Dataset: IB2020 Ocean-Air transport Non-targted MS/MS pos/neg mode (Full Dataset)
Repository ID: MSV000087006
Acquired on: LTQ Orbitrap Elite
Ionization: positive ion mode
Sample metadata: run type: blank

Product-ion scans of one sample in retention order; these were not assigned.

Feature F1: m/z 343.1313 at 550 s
62.051[25];66.044[23];95.085[43]
163.084[25];206.861[25];296.902[30]
298.081[28];298.878[26];325.252[29]
330.131[28];343.131[999]

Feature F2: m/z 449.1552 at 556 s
61.004[35];149.149[33];195.211[35]
336.351[32];343.125[35];356.678[57]
369.081[39];383.094[74];398.857[36]
403.123[248];408.124[132];419.114[40]
421.134[999];426.138[898];444.150[822]
449.150[73]

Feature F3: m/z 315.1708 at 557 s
114.961[43];153.102[41];154.108[489]
155.112[38];170.086[920];171.089[74]
186.165[43];315.171[999]

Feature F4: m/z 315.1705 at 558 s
114.961[33];153.102[36];154.108[364]
155.112[27];170.085[713];171.089[45]
186.165[32];315.171[999]

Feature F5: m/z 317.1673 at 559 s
116.957[23];153.102[30];154.108[335]
155.112[26];156.114[26];170.085[125]
171.089[54];172.081[528];186.165[30]
317.168[999]

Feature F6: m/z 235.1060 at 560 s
111.053[161];151.039[460];235.106[999]

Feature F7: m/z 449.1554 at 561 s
365.088[74];383.097[208];401.107[39]
403.123[301];408.126[71];421.134[999]
426.140[469];439.146[37];444.149[465]
449.151[61]

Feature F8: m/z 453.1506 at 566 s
193.032[56];205.032[51];207.047[122]
233.025[53];234.071[102];235.079[151]
247.042[74];248.086[258];249.094[229]
262.101[120];263.111[51];275.073[84]
289.127[47];290.134[94];327.036[49]
329.052[61];350.180[185];412.124[77]
425.130[194];430.136[252];448.146[999]
453.150[85]

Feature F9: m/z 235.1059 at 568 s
111.053[155];151.039[460];235.106[999]

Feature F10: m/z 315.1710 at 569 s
114.961[25];153.102[30];154.108[331]
170.085[621];186.165[34];315.170[999]

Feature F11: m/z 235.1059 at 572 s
111.053[158];151.039[451];235.106[999]

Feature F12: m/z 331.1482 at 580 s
114.961[116];115.968[35];116.974[35]
154.109[50];164.001[80];170.086[999]
179.054[74];181.087[77];186.164[60]
202.142[321];331.148[852]

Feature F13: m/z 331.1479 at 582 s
145.990[157];154.108[276];164.001[513]
170.085[364];179.053[376];186.164[362]
202.142[623];234.114[130];331.147[999]

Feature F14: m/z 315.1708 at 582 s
114.961[23];153.102[32];154.108[318]
170.085[619];186.164[27];283.114[21]
315.171[999]

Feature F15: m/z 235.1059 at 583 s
111.053[165];151.039[426];235.106[999]

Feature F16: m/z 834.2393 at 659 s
91.057[345];149.044[180];167.055[596]
221.082[140];225.042[244];239.094[949]
240.095[223];241.092[222];285.009[179]
299.061[999];300.062[364];301.059[438]
303.018[146];344.975[134];355.069[824]
356.070[399];357.067[546];359.027[418]
360.027[209];361.026[255];373.080[168]
375.077[119]

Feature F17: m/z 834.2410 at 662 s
91.057[289];149.045[194];167.055[574]
221.083[161];225.043[293];239.095[808]
240.095[239];241.092[235];285.010[218]
299.061[999];300.062[369];301.059[421]
344.975[153];355.070[868];356.070[403]
357.068[618];359.029[416];360.028[206]
361.026[324];373.080[165];375.079[109]
417.038[114]

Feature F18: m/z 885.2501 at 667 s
54.030[553];103.059[559];122.006[645]
123.918[579];152.020[999];357.823[592]
391.414[692];475.797[655];485.106[728]

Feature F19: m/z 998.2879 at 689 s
63.969[606];64.979[835];84.097[609]
95.976[877];104.994[753];153.135[694]
153.857[762];155.167[999];173.161[816]
178.169[689];199.093[708];310.951[724]
353.981[740];438.503[741];549.397[686]
680.127[737];740.758[847]

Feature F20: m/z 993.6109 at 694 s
60.920[47];61.089[37];70.013[38]
75.877[38];111.894[41];194.833[44]
243.833[36];308.907[37];315.212[48]
333.193[38];450.031[45];469.070[41]
481.277[105];535.321[105];601.119[37]
681.372[100];780.350[42];993.610[999]

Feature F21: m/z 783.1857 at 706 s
53.004[9];62.083[8];90.905[9]
127.992[9];142.913[10];471.796[10]
659.798[10];662.860[10];718.816[14]
783.184[999]

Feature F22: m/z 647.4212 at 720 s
54.992[21];60.063[18];104.925[21]
105.899[22];256.919[23];262.251[23]
267.238[23];277.794[19];310.284[24]
379.299[21];397.119[22];416.026[20]
423.170[53];451.456[21];479.234[154]
515.038[28];535.295[384];551.068[24]
591.359[367];611.704[21];647.419[999]

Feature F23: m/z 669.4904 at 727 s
58.896[49];68.988[51];69.051[44]
81.102[43];164.188[46];176.184[53]
180.901[49];201.134[49];283.262[129]
284.265[146];301.794[55];311.292[128]
312.034[59];312.296[80];345.131[51]
443.811[49];492.038[49];499.938[48]
511.828[49];578.390[53];662.705[55]
669.488[999]

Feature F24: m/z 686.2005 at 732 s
91.057[440];149.044[98];167.055[333]
221.084[87];225.043[274];226.043[84]
227.041[106];239.095[432];240.096[165]
241.092[177];285.008[97];299.061[230]
300.061[86];301.059[132];355.069[264]
356.070[154];357.068[295];359.028[876]
360.028[489];361.026[999];420.993[98]
431.086[122]

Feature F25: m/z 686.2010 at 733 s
91.057[418];149.044[106];167.055[337]
223.064[116];225.043[295];227.041[87]
239.095[414];240.095[123];241.092[175]
285.009[114];299.061[232];300.061[95]
301.059[147];355.069[316];356.070[146]
357.068[292];359.028[862];360.028[463]
361.026[999];420.993[104];429.089[74]
431.088[124]

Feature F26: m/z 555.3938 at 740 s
263.199[76];313.180[295];314.184[545]
315.177[999]

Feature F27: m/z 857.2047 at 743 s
53.940[22];88.079[20];92.931[22]
94.892[18];98.996[16];101.024[18]
150.831[19];201.075[17];206.761[19]
335.175[19];423.121[22];470.413[20]
484.758[20];502.821[20];857.204[999]

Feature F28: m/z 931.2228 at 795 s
56.931[16];57.005[16];62.058[17]
83.045[22];97.975[17];105.049[17]
145.073[22];151.152[17];160.956[18]
182.026[19];222.130[17];300.705[19]
340.290[19];413.153[17];461.693[17]
499.839[19];546.556[21];567.464[20]
664.659[22];820.406[18];851.166[18]
931.221[999]

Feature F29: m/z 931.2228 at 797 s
69.959[59];69.988[55];76.043[54]
97.100[68];114.074[64];125.877[59]
150.822[60];181.814[56];530.787[68]
539.494[67];594.194[67];610.353[71]
656.069[60];931.223[999]

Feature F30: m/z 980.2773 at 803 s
91.057[133];149.044[111];167.055[390]
221.083[100];225.043[368];227.022[62]
239.095[647];268.977[66];281.049[111]
285.009[136];286.991[40];299.061[999]
342.997[39];344.976[155];355.070[383]
359.028[868];373.079[80];405.360[40]
415.039[146];418.991[86];429.086[84]
707.820[47]

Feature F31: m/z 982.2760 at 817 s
91.057[171];149.044[152];167.055[560]
221.083[125];225.042[353];226.043[141]
227.021[117];239.095[675];240.095[197]
241.091[125];281.050[112];285.009[114]
299.061[999];300.062[373];301.059[230]
355.068[349];356.069[143];357.068[194]
359.028[716];360.028[284];361.025[363]
415.034[101]

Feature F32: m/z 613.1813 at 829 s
91.057[674];167.055[361];168.055[161]
221.085[154];239.095[591];240.096[493]
241.091[362];285.009[219];286.008[218]
287.008[218];299.061[282];300.061[414]
301.059[402];302.060[307];355.070[378]
356.070[861];357.067[911];358.068[999]
374.077[195];375.077[167];376.078[200]
421.991[222]

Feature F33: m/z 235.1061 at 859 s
111.053[178];113.963[23];131.974[32]
151.039[519];211.928[17];235.106[999]

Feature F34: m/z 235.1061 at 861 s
111.053[182];113.963[16];131.974[26]
151.039[483];229.927[18];235.106[999]

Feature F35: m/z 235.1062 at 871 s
111.053[167];131.974[24];151.039[474]
224.928[15];235.106[999]

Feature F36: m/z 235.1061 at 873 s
111.053[162];131.974[19];151.039[470]
229.929[18];235.105[999]

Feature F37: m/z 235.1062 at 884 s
111.053[154];113.963[15];131.974[14]
151.039[446];235.106[999]

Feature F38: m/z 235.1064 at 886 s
111.053[167];131.974[16];151.039[480]
229.928[15];235.106[999]

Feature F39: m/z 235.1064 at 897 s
111.053[150];131.974[15];151.039[479]
235.106[999]

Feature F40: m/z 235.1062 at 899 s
111.053[181];131.974[17];151.039[485]
229.926[19];235.106[999]
